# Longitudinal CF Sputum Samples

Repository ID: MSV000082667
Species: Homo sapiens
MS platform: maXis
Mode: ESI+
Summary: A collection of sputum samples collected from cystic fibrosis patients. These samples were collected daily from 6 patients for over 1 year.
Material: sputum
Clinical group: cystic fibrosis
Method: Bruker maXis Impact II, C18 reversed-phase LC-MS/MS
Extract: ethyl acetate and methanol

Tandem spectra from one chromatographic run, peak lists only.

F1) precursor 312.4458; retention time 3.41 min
84.084 18
86.099 19
110.075 58
112.091 48
120.084 25
128.097 11
129.105 69
136.077 11
138.128 12
155.082 32
156.079 100
157.082 14
157.110 70
181.134 12
183.149 28
187.076 9
200.142 14
215.141 19
225.173 36
226.178 18
231.131 12
242.199 58
269.209 11
270.191 98
271.196 16
284.124 43
300.158 14
301.159 11

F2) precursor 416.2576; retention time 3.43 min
84.085 16
86.100 24
110.075 32
120.082 18
129.104 73
143.121 16
155.084 32
156.079 100
157.111 19
187.073 19
188.071 19
200.140 40
201.125 27
215.141 14
225.172 26
231.122 15
242.198 22
253.167 19
269.210 14
270.192 41
284.124 43
284.169 14
355.282 86
356.285 15
376.207 16
383.277 68
384.285 18
397.207 14

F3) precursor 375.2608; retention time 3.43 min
83.053 16
84.057 8
86.100 7
102.059 6
113.063 11
115.078 7
116.074 21
116.109 25
120.081 11
129.107 9
132.103 15
133.103 6
143.122 8
158.120 100
159.126 10
186.153 17
197.128 12
198.133 9
201.126 9
202.147 5
203.139 7
212.102 6
215.137 13
226.117 11
243.132 10
263.136 5
264.141 6
337.238 6

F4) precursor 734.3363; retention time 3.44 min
129.107 9
244.131 6
249.128 3
263.135 4
279.134 3
294.187 3
329.145 5
415.270 4
474.218 4
492.233 4
528.229 3
536.716 3
573.276 3
598.332 4
602.274 4
651.358 4
667.388 3
668.694 3
673.716 4
719.858 4
725.322 5
726.318 3
730.397 4
730.892 3
731.382 5
732.339 6
732.414 9
734.333 100

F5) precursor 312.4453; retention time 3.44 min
86.100 12
98.063 10
110.073 65
112.088 15
120.084 72
129.105 68
136.078 13
139.098 13
141.106 13
153.109 16
155.084 20
156.078 93
157.109 42
159.078 10
183.151 35
187.071 29
197.129 15
200.143 18
225.171 61
231.126 22
242.198 100
243.201 20
254.170 20
269.209 16
270.193 59
271.192 12
284.122 36
300.153 30

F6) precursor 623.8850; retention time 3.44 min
120.083 4
129.104 7
156.079 15
187.106 4
187.146 7
215.135 5
227.102 4
229.156 5
295.171 5
308.191 3
329.157 4
345.134 5
345.207 4
346.136 7
370.214 4
373.204 5
376.178 4
392.145 4
437.685 5
487.680 3
501.186 4
537.761 4
616.600 4
618.322 4
621.310 7
622.027 100
622.323 10
623.887 41

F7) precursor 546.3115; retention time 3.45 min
84.087 15
86.101 49
102.058 22
120.083 35
129.105 54
136.077 38
145.100 87
159.099 24
167.091 17
173.093 96
187.110 19
197.132 19
201.089 22
201.124 45
202.131 12
203.102 12
215.142 65
217.082 22
235.151 13
243.137 24
244.094 22
250.125 12
267.143 13
284.130 13
286.100 13
298.133 13
302.131 100
303.133 14

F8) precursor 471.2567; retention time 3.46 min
124.090 24
129.106 15
132.105 9
136.078 100
147.045 11
159.092 28
170.062 25
190.072 12
201.121 11
228.133 10
229.118 18
231.169 10
233.130 14
240.135 10
246.135 22
309.114 9
317.190 27
317.693 10
331.686 12
338.145 13
389.726 63
390.228 21
394.205 12
398.712 9
412.719 13
439.261 25
451.227 19
471.258 27

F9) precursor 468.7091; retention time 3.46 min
86.101 21
119.053 14
124.090 26
129.106 29
130.067 16
132.082 19
136.077 100
147.044 25
159.091 48
170.063 67
183.151 27
209.108 25
240.136 20
246.136 19
260.193 16
261.118 15
281.124 18
284.163 14
285.090 15
317.189 41
322.185 15
331.185 15
366.175 15
389.240 20
389.726 76
390.231 41
439.263 33
460.196 50

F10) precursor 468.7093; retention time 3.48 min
86.100 8
102.057 8
124.090 25
129.105 20
132.084 12
136.078 100
147.046 11
159.093 34
170.061 30
183.150 16
190.070 10
209.101 7
231.060 8
233.129 10
240.134 16
246.136 18
260.198 18
281.128 8
317.190 19
317.687 9
389.725 37
390.226 13
394.208 8
398.719 7
439.262 24
451.228 12
460.192 14
463.259 8

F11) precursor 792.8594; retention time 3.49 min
147.078 10
200.137 7
386.165 11
445.180 6
459.212 7
499.190 8
515.225 9
517.213 6
535.220 21
549.236 8
580.277 12
620.282 10
621.287 6
662.254 6
670.283 6
680.269 21
681.284 6
682.297 8
698.277 22
727.043 6
783.853 16
784.339 7
786.809 6
789.446 13
790.357 13
790.813 6
790.872 6
792.857 100

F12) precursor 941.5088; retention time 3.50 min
171.113 12
232.989 8
314.168 13
314.206 10
358.155 8
360.103 8
439.272 8
441.208 8
467.272 7
470.288 7
503.199 8
555.338 7
601.257 8
620.309 8
625.300 10
654.322 19
675.222 7
711.346 11
712.340 12
720.963 10
726.389 8
729.299 10
735.879 8
741.344 12
891.407 8
936.788 9
939.428 10
941.512 100

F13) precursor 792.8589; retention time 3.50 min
126.058 12
189.129 16
229.116 12
303.125 24
346.157 13
386.174 22
404.182 13
515.226 13
517.207 21
535.216 41
549.244 18
576.300 12
580.279 29
620.279 12
662.261 19
678.316 19
679.293 12
680.262 15
680.305 13
681.286 19
698.282 36
699.283 26
717.342 12
789.400 14
790.381 30
790.457 13
790.890 13
792.859 100

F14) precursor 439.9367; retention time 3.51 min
102.058 14
110.072 16
120.087 17
129.104 44
132.105 12
136.079 20
157.109 24
183.155 16
199.180 15
201.125 34
209.164 14
211.142 17
215.140 100
225.106 14
225.174 14
226.157 13
227.111 25
229.116 13
231.121 20
270.192 19
284.127 35
300.169 15
355.275 20
356.296 16
368.158 19
383.276 65
384.281 12
426.252 12

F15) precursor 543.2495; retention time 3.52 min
102.057 16
120.081 68
121.089 27
129.106 40
159.089 30
166.086 23
167.088 30
183.151 24
185.095 20
185.165 17
200.140 19
201.123 57
209.103 20
212.102 16
213.089 24
215.137 35
218.094 19
229.156 30
240.136 17
242.149 62
243.134 19
249.124 100
267.135 52
277.116 65
313.195 18
371.208 18
413.210 18
522.243 16

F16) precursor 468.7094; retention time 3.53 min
84.085 10
86.100 7
104.055 13
120.083 11
129.105 45
130.066 24
132.083 26
132.104 7
136.079 10
159.094 100
160.098 15
170.061 45
171.068 6
190.070 28
215.140 10
231.062 12
240.134 22
258.144 8
260.197 20
285.085 13
333.092 7
362.097 6
371.226 10
382.098 9
389.242 8
400.111 10
460.195 33
460.698 9

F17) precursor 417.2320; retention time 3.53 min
86.102 48
102.058 8
103.059 11
104.054 13
116.072 13
120.084 24
123.048 10
129.105 14
132.083 11
136.079 19
141.102 13
143.122 28
152.142 10
156.077 17
156.103 17
159.094 9
170.060 12
183.113 18
184.102 12
195.080 10
196.074 10
200.136 9
201.123 100
202.129 12
215.140 13
229.122 11
235.122 13
343.169 8

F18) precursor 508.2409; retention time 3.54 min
86.100 20
120.084 23
121.087 11
129.104 34
130.072 20
141.067 12
143.118 12
146.072 10
157.061 12
159.095 43
166.091 14
167.044 15
170.071 11
184.071 67
185.058 26
201.122 22
202.084 96
229.154 12
230.078 100
231.078 15
238.119 11
251.105 12
279.168 30
284.129 11
289.159 12
315.182 11
333.188 12
387.177 12

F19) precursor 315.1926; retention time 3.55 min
106.040 6
110.073 12
112.115 6
113.077 8
116.073 6
120.083 100
121.086 7
130.072 7
132.084 9
144.082 18
149.063 5
159.093 34
167.093 9
170.060 11
170.135 6
185.104 27
186.106 7
188.072 34
193.144 6
195.120 8
197.127 6
237.135 15
254.165 20
259.159 10
263.160 6
270.118 6
271.205 7
273.159 6

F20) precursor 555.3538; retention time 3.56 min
120.084 14
129.107 13
130.088 5
136.081 11
147.112 9
201.123 5
212.107 5
218.152 13
219.156 5
226.121 6
229.161 12
230.155 4
235.110 6
243.134 7
257.047 4
258.149 6
301.158 6
325.143 10
328.220 4
331.234 6
392.142 5
439.241 6
470.265 4
496.363 9
516.243 5
548.689 5
553.286 12
555.354 100

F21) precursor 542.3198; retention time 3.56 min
120.084 43
129.106 19
166.086 20
167.092 8
169.134 8
185.164 21
201.128 8
213.161 11
215.136 10
227.104 16
229.160 16
249.125 64
250.128 10
263.143 15
267.134 83
268.136 13
277.118 100
300.165 7
313.182 9
334.141 8
360.151 15
376.712 8
378.166 30
413.245 8
427.744 7
436.246 32
436.745 14
525.230 15

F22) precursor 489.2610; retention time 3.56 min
86.105 25
110.079 12
120.083 42
129.106 73
131.083 18
132.100 14
136.078 45
138.091 15
141.072 15
146.122 15
156.109 14
159.091 15
183.116 19
197.131 38
201.124 100
210.100 14
211.108 16
213.089 13
225.171 13
229.121 33
229.158 14
235.103 14
242.149 17
243.130 21
245.077 18
254.152 14
263.143 19
361.175 13

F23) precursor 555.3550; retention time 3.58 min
84.084 2
86.102 3
102.058 2
120.082 3
129.103 5
130.088 4
136.078 2
147.115 5
155.086 2
185.131 2
211.152 2
218.149 6
229.153 2
256.130 3
258.139 3
259.153 2
284.122 5
297.156 3
309.153 2
331.232 3
397.208 4
468.371 2
496.360 5
497.381 2
546.828 2
553.294 4
553.333 2
555.352 100

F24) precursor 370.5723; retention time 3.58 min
86.104 17
110.077 15
112.089 19
120.083 17
127.089 13
129.104 33
130.094 14
147.112 22
155.084 100
157.107 19
157.138 18
158.115 16
159.092 20
187.071 16
218.148 29
235.117 41
236.122 28
242.200 63
254.159 13
256.130 23
266.111 15
270.192 90
284.123 83
304.174 13
306.163 13
310.095 14
355.280 98
356.295 19

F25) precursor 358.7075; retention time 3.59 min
86.100 16
110.071 15
120.082 31
128.106 16
130.067 25
163.077 17
170.063 12
173.129 100
174.137 13
183.114 21
185.104 74
186.107 12
194.127 14
195.115 35
199.179 13
201.125 18
209.138 20
215.128 13
237.134 53
238.140 13
254.165 49
255.165 22
259.151 28
262.164 15
263.138 17
277.115 13
279.906 15
305.157 22

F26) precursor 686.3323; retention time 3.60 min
145.064 28
202.082 63
229.154 25
233.092 18
257.121 27
259.103 19
275.134 22
285.121 38
303.128 41
386.168 33
404.172 18
458.218 23
459.222 18
517.201 44
535.216 21
546.276 18
625.981 22
640.987 19
673.989 31
674.323 21
674.654 25
679.853 100
679.995 63
680.348 70
680.853 20
683.363 22
684.368 22
686.336 86

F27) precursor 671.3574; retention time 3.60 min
101.074 11
120.081 17
129.107 14
136.080 12
195.112 10
199.108 21
201.124 27
203.101 11
215.114 11
215.139 10
217.176 10
227.102 100
229.115 18
229.152 11
235.107 10
243.135 10
251.120 18
266.146 10
290.173 9
326.170 60
327.172 23
354.178 11
393.074 11
427.225 11
443.246 88
444.254 27
487.563 11
496.357 10

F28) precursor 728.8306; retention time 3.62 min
120.085 23
182.086 17
187.085 16
213.157 18
215.145 34
303.130 26
368.165 15
383.143 18
386.171 29
415.246 23
459.219 28
484.259 21
492.228 35
517.215 17
535.224 25
562.326 18
589.310 20
624.047 17
642.325 15
658.318 21
680.277 28
698.279 56
721.317 32
725.393 18
726.341 84
726.432 18
726.850 59
728.833 100

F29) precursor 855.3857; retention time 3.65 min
102.058 9
136.079 15
182.083 8
239.101 18
350.135 12
351.138 6
368.142 23
375.110 9
503.247 8
531.211 45
532.210 18
590.280 9
671.815 9
671.890 7
672.317 10
688.318 7
736.332 22
736.841 23
737.356 9
741.341 41
742.349 9
764.849 11
766.355 6
851.431 8
852.413 23
853.431 15
853.501 11
855.383 100

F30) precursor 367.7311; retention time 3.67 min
86.101 16
110.075 21
120.084 5
129.105 5
136.091 6
138.066 3
157.135 39
162.105 6
166.064 26
173.131 9
181.110 15
185.132 7
196.119 3
207.125 15
209.104 20
219.091 4
235.118 100
236.124 10
237.101 4
237.122 4
288.143 4
304.172 6
305.180 5
306.157 19
307.160 8
322.188 6
330.191 6
350.180 5

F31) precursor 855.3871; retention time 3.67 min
293.112 15
350.134 32
368.145 31
417.253 10
465.314 8
531.215 29
532.209 26
560.266 11
671.816 9
694.343 10
723.048 10
733.346 9
736.343 39
736.838 14
737.339 15
741.341 58
742.350 15
747.802 10
764.867 9
765.346 9
765.379 11
783.987 9
805.435 8
852.419 9
852.473 11
853.345 9
853.430 18
855.382 100

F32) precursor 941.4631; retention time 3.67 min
201.120 6
293.107 13
298.179 12
374.208 19
375.223 5
411.258 7
500.246 5
503.245 17
504.247 6
531.216 17
532.219 6
532.267 5
556.322 8
558.792 5
574.318 27
610.600 5
685.360 5
703.364 10
704.377 12
717.852 5
741.341 100
742.349 43
743.356 15
744.322 6
762.397 5
861.374 5
938.518 6
941.462 77

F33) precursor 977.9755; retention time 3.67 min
314.152 7
368.134 7
487.215 8
516.256 8
538.298 7
541.314 7
562.223 8
685.403 8
688.409 8
707.859 7
712.357 7
716.376 10
735.475 8
741.311 9
756.729 7
758.154 8
770.416 9
808.791 8
814.363 8
823.890 9
842.407 8
862.393 15
889.075 8
903.315 13
907.107 8
958.499 7
976.073 8
977.977 100

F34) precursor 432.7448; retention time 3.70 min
110.074 13
120.084 33
129.105 100
130.108 14
132.083 16
147.117 12
157.064 57
159.094 16
166.088 16
175.071 33
183.112 14
188.069 12
197.130 12
201.124 34
203.065 16
227.117 13
242.186 41
256.168 13
260.086 39
274.113 24
274.141 15
326.121 18
331.163 14
341.144 19
341.252 13
359.154 12
393.247 44
394.250 13

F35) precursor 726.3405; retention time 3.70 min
129.101 5
187.075 3
214.165 4
229.157 7
245.127 4
294.181 6
295.182 5
355.156 5
381.215 4
390.210 4
429.263 4
476.183 5
526.730 3
535.211 3
600.308 5
611.348 4
619.322 4
640.794 4
649.620 3
680.257 3
698.279 6
717.344 7
717.842 3
719.020 4
723.707 6
724.020 4
724.356 12
726.338 100

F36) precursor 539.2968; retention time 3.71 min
86.100 39
110.076 100
120.084 18
132.105 65
136.078 19
169.135 45
197.128 35
201.128 12
215.141 16
216.101 26
226.086 16
227.106 12
233.167 13
235.120 17
244.093 22
245.184 56
259.093 20
263.144 16
277.114 14
279.171 15
310.216 17
331.163 18
401.711 15
424.143 14
493.201 34
496.258 15
513.270 20

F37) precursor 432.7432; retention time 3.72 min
86.100 12
115.053 19
120.086 15
129.104 100
130.052 11
131.081 12
157.062 36
166.088 8
175.073 40
183.150 10
188.071 7
203.066 35
216.121 9
226.116 15
229.156 9
242.078 9
242.188 28
256.170 10
260.087 33
265.152 9
272.121 9
274.118 7
295.139 9
313.148 13
341.252 17
359.150 7
393.250 9
394.249 10

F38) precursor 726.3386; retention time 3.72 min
129.105 9
150.065 3
185.166 4
213.157 2
226.122 4
240.132 7
244.129 4
245.192 2
294.184 5
300.196 2
371.228 2
373.173 4
423.222 4
476.185 2
517.208 3
519.213 2
535.206 2
541.258 2
617.300 3
680.267 3
703.350 4
717.853 3
723.371 5
723.701 4
724.038 3
724.229 3
724.365 8
726.341 100

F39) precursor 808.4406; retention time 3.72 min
187.111 2
263.139 2
312.197 2
377.181 3
415.249 3
441.303 7
443.235 2
448.228 2
494.219 4
521.234 2
568.762 2
572.233 2
588.777 2
652.991 2
676.302 3
677.289 2
686.346 2
686.853 3
687.418 3
704.463 2
716.429 3
789.359 2
789.761 2
796.711 2
805.846 3
806.381 5
806.911 2
808.441 100

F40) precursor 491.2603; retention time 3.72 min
84.047 23
84.085 23
102.058 15
120.083 69
129.105 100
130.072 21
132.084 16
132.102 44
159.097 24
186.125 21
188.072 75
201.121 18
205.093 32
216.101 15
229.119 50
243.171 19
245.130 20
247.112 37
247.142 28
249.106 24
263.108 21
263.141 50
284.127 17
420.220 22
462.765 19
476.758 22
479.252 19
491.259 16

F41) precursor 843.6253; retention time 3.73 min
215.135 17
229.150 12
455.254 37
471.251 14
488.223 12
513.275 12
548.299 22
580.322 13
584.224 13
585.231 12
625.321 13
634.799 11
645.219 12
677.011 13
708.290 14
727.437 13
745.300 16
750.934 12
755.004 17
758.856 12
827.921 16
832.883 12
832.932 14
838.826 12
840.384 16
841.272 11
841.440 12
843.623 100

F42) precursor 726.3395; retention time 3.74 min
102.059 1
129.105 15
130.106 2
185.167 1
213.159 2
226.117 3
240.136 5
241.140 1
244.130 4
258.147 2
259.146 1
290.118 2
294.182 7
295.184 3
373.174 3
423.220 3
476.183 2
517.209 3
535.213 3
536.309 1
585.253 2
680.281 2
698.277 4
717.339 2
723.368 1
723.698 2
724.363 2
726.339 100

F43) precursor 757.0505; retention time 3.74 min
136.076 9
159.076 9
166.087 9
185.165 93
186.168 15
213.160 97
214.164 20
279.130 11
317.138 8
339.209 10
446.198 8
515.275 9
540.312 8
679.849 10
680.337 8
686.336 13
687.004 12
711.020 8
718.356 11
724.020 13
725.386 8
750.705 8
750.735 9
751.054 28
751.376 26
755.345 16
755.415 16
757.046 100

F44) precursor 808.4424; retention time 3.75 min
187.104 6
213.126 7
229.128 5
263.143 6
393.727 6
486.681 6
535.251 5
544.262 7
650.153 6
654.976 6
680.366 8
686.372 6
694.386 5
726.348 10
742.886 6
746.917 6
749.510 7
768.070 8
770.308 6
786.346 5
796.382 7
804.383 7
805.397 17
805.884 5
806.109 6
806.397 12
806.463 12
808.439 100

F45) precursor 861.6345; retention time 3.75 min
187.109 13
325.685 9
399.239 12
406.748 10
543.367 11
574.789 9
575.302 9
658.335 11
658.843 10
671.014 13
697.087 11
712.298 12
720.939 9
736.739 11
739.725 10
747.334 10
757.738 9
760.368 9
770.008 9
800.452 10
826.454 9
851.524 13
858.413 31
858.492 12
859.377 9
859.436 19
859.797 9
861.636 100

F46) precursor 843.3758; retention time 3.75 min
215.141 11
229.154 15
253.158 10
318.194 11
391.159 15
455.248 40
456.253 15
458.259 10
535.261 13
605.281 11
617.250 12
620.380 10
622.256 13
649.282 17
667.161 12
724.893 11
727.341 13
752.856 11
776.711 13
814.909 10
834.646 15
834.840 14
839.465 16
840.159 11
840.419 18
841.366 14
841.413 16
843.373 100

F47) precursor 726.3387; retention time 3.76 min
129.105 12
130.108 1
150.060 1
166.085 1
185.165 3
213.160 3
240.135 2
244.126 2
258.146 1
294.179 5
295.184 2
355.164 2
373.175 2
404.177 1
423.224 2
535.214 1
542.228 1
544.212 1
558.242 1
680.274 1
698.273 2
711.368 1
717.353 3
723.029 2
723.356 3
723.704 2
724.358 1
726.337 100

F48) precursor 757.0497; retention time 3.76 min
159.076 19
185.167 100
186.164 25
189.069 18
202.128 19
213.158 91
263.150 23
279.130 32
300.184 31
313.148 18
339.202 19
443.759 19
448.215 22
629.311 23
631.969 25
634.960 18
675.132 21
682.336 18
722.742 18
723.682 23
724.393 18
734.699 18
736.497 18
749.371 24
750.701 27
754.411 22
755.376 27
757.043 65

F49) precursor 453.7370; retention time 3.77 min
86.098 47
102.058 18
120.087 53
129.102 27
143.050 25
173.127 21
184.073 27
185.057 29
201.125 28
202.084 52
230.080 73
233.165 19
235.118 18
238.119 17
263.099 23
271.182 22
277.124 27
281.113 27
288.200 30
297.160 42
298.142 25
304.159 31
325.147 24
343.157 22
417.244 83
436.715 17
451.226 100
452.235 19

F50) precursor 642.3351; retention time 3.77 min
120.091 6
129.105 6
132.083 6
136.084 6
159.090 8
169.106 7
188.070 11
197.128 14
201.119 11
203.109 6
205.098 11
215.140 9
226.151 6
229.128 13
229.152 12
230.112 8
243.134 6
284.127 8
294.183 6
308.140 13
312.189 6
325.156 12
345.206 7
373.139 6
393.231 7
456.257 14
639.331 11
642.339 100

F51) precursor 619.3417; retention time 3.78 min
86.099 41
102.059 34
103.061 42
113.072 45
120.085 53
129.103 82
136.077 41
159.091 87
173.129 100
185.097 68
187.108 43
201.125 68
213.089 42
215.102 36
215.142 41
217.136 54
229.114 46
235.107 48
245.085 41
253.085 39
256.171 35
261.098 36
300.151 40
314.155 71
315.170 36
332.161 72
417.252 77
445.233 35
